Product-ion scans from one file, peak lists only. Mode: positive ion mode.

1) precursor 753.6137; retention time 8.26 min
m/z,intensità
86.0965,2
184.0735,100
753.6132,3

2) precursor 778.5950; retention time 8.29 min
m/z,intensità
86.0964,2
104.1070,2
184.0735,100
637.5165,2
778.5944,5

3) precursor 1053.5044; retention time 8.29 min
m/z,intensità
286.9913,55
312.8885,11
481.5227,12
746.5678,12
933.5460,100

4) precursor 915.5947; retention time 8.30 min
m/z,intensità
67.8833,8
75.9164,9
159.1170,11
184.0732,23
308.9499,10
655.5681,100
830.8035,11

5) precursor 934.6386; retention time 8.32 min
m/z,intensità
89.9840,3
107.0853,4
286.9904,39
287.9947,4
341.3051,47
361.3879,4
467.1411,4
540.4045,4
629.5497,100
701.0788,3

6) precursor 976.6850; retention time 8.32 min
m/z,intensità
87.8927,4
88.1122,100
127.1650,6
197.8086,6
407.9862,6
862.5975,6

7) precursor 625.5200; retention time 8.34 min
m/z,intensità
54.0486,18
68.0152,22
92.9831,21
109.1007,22
246.2040,24
563.0641,24
625.5199,100

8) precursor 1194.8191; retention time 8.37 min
m/z,intensità
111.1424,9
163.8559,9
231.1972,11
259.1700,21
563.2264,100
619.2921,66
675.3492,55
729.2953,67
731.4128,73
775.2158,13
785.3585,11
787.4816,15
1009.1907,11

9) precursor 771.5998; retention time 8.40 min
m/z,intensità
86.0966,1
184.0736,100
185.0772,7
186.0777,5

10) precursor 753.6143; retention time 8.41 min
m/z,intensità
86.0966,2
184.0735,100
753.6044,3

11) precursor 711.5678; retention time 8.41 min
m/z,intensità
225.2212,7
272.2967,5
286.8593,4
314.1839,4
405.0753,4
570.5486,100
571.5479,5
585.1347,4

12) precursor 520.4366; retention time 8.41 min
m/z,intensità
57.0703,7
67.9433,1
71.0426,1
71.0856,2
75.9615,1
100.1361,1
177.0548,52
184.0736,100
195.0659,3
233.1172,5
264.2684,3

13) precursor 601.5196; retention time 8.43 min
m/z,intensità
56.9658,10
85.1019,16
89.0598,28
95.0859,16
121.1020,12
133.0863,15
364.0878,15
405.1606,12
419.8880,13
506.5571,13
537.2139,14
601.5203,100

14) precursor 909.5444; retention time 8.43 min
m/z,intensità
93.1024,6
174.9450,5
190.1315,5
202.7942,5
241.8652,5
286.9905,100
296.0638,6
317.9237,6
467.9399,6
587.4854,6
763.4893,6
909.5447,82

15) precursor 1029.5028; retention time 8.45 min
m/z,intensità
99.8961,6
110.1297,6
218.7647,7
278.3449,7
286.9904,41
384.9687,9
540.1441,7
909.5453,100
1029.4877,15

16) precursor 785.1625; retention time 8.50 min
m/z,intensità
86.0965,3
184.0735,100
185.0770,5

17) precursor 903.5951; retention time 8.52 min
m/z,intensità
62.8940,5
70.0829,5
82.8820,5
144.9787,5
184.0737,8
218.9362,6
341.3059,7
407.4125,5
594.6506,6
643.5648,100
759.3851,6

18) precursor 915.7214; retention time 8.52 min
m/z,intensità
109.0541,5
120.8445,5
154.1252,6
184.0734,100
377.4125,7
536.5786,6
688.2800,6

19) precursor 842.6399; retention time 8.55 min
m/z,intensità
96.0054,4
184.0737,100
265.2610,3
306.6812,4
372.0345,4
423.9825,4
528.5267,4
538.0560,4
651.5302,3
657.5688,6
784.5912,6

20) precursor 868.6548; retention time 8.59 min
m/z,intensità
66.9131,3
73.8830,3
184.0735,100
277.1070,3
300.7320,4
524.9938,3
676.7772,4
706.5298,4
743.9080,3
810.5996,11
833.7192,3

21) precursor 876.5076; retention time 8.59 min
m/z,intensità
69.9797,10
83.8959,9
86.0969,12
113.9031,11
146.9818,57
184.0736,17
230.2329,12
234.7935,11
328.7930,11
562.3782,11
573.4860,23
697.4717,40
726.6281,13
756.5602,100

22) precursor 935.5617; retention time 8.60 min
m/z,intensità
194.1402,6
243.1756,6
286.9910,100
305.0001,6
396.7354,6
471.7351,6
578.4249,6
935.5633,68

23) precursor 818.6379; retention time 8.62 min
m/z,intensità
86.0965,1
184.0736,100
294.8864,1
582.5690,1
677.5500,1
760.5865,8

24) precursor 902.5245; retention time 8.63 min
m/z,intensità
86.0963,18
88.0610,11
93.0223,10
146.9825,43
188.9217,10
230.2345,10
507.5335,11
559.4510,14
599.5003,58
723.4984,69
782.5667,100

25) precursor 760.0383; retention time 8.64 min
m/z,intensità
86.0965,2
184.0735,100

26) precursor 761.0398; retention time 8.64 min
m/z,intensità
86.0965,2
184.0735,100
185.0768,3

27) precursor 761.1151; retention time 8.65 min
m/z,intensità
86.0965,2
184.0735,100
185.0771,3

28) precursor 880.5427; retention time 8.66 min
m/z,intensità
80.0370,5
86.0964,24
94.9870,6
146.9816,54
260.9370,8
272.7410,7
323.7173,7
474.8989,8
577.5137,13
599.5054,66
723.4957,58
782.5686,100
817.6085,7

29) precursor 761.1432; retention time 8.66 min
m/z,intensità
86.0964,2
184.0732,100
185.0767,5

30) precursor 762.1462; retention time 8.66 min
m/z,intensità
86.0964,2
184.0734,100
185.0769,17
186.0777,3

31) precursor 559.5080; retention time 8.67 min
m/z,intensità
63.0707,46
69.0699,55
95.0857,100
97.1011,56
423.8576,57

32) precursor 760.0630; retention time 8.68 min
m/z,intensità
86.0965,2
184.0735,100

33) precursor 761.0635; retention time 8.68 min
m/z,intensità
86.0965,2
184.0734,100
185.0769,5

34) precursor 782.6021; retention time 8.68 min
m/z,intensità
71.0733,1
86.0966,32
146.9819,100
184.0735,34
265.2533,2
467.2530,4
577.5203,30
599.5018,82
600.5066,4
723.4943,45
724.4941,2

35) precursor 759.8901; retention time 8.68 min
m/z,intensità
86.0964,2
184.0735,100

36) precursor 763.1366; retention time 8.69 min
m/z,intensità
86.0965,3
184.0736,100
185.0770,28
186.0779,13

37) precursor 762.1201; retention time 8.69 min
m/z,intensità
86.0965,2
184.0735,100
185.0769,16
186.0779,2

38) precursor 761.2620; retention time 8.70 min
m/z,intensità
86.0965,2
184.0735,100
185.0770,5

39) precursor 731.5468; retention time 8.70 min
m/z,intensità
86.0961,1
95.0857,1
184.0736,100
540.7090,1
589.5168,3
590.5230,21

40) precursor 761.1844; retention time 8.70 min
m/z,intensità
86.0964,2
184.0733,100
185.0768,6

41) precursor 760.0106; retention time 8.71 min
m/z,intensità
86.0965,2
184.0735,100

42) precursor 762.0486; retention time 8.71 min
m/z,intensità
86.0965,2
184.0735,100
185.0769,14
186.0781,1

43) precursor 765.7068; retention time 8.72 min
m/z,intensità
86.0965,6
184.0734,100
185.0770,47
186.0778,72
187.0817,25
188.0832,6
226.9247,3
392.9707,3
442.3685,3

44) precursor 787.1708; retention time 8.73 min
m/z,intensità
86.0965,2
184.0734,100
185.0769,5

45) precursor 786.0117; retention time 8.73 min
m/z,intensità
86.0965,2
184.0735,100

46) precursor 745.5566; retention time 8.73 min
m/z,intensità
86.0963,2
184.0735,100
185.0772,12
314.2785,1
603.5285,2
604.5312,5

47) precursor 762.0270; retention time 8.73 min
m/z,intensità
86.0965,2
184.0734,100
185.0769,16
186.0776,2

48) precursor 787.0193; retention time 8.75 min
m/z,intensità
86.0965,2
184.0733,100
185.0768,3

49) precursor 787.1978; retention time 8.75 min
m/z,intensità
86.0965,2
184.0735,100
185.0770,5

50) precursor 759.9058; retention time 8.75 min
m/z,intensità
86.0965,2
184.0735,100

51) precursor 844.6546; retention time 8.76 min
m/z,intensità
184.0736,100
333.6687,1
353.0649,1
726.5491,1
767.9984,1
786.6048,8

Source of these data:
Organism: Homo sapiens
Instrument: Thermo Q Exactive Orbitrap
Study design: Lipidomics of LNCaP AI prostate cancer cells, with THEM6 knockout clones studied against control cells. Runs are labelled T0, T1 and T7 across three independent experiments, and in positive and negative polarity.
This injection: extract: butanol-methanol (1:1); method: positive polarity, reversed-phase C18; strain: LNCaP AI; material: LNCaP AI cells; chromatography: Reversed phase; Acquity CSH C18 (100 x 2.1mm, 1.7um)
Data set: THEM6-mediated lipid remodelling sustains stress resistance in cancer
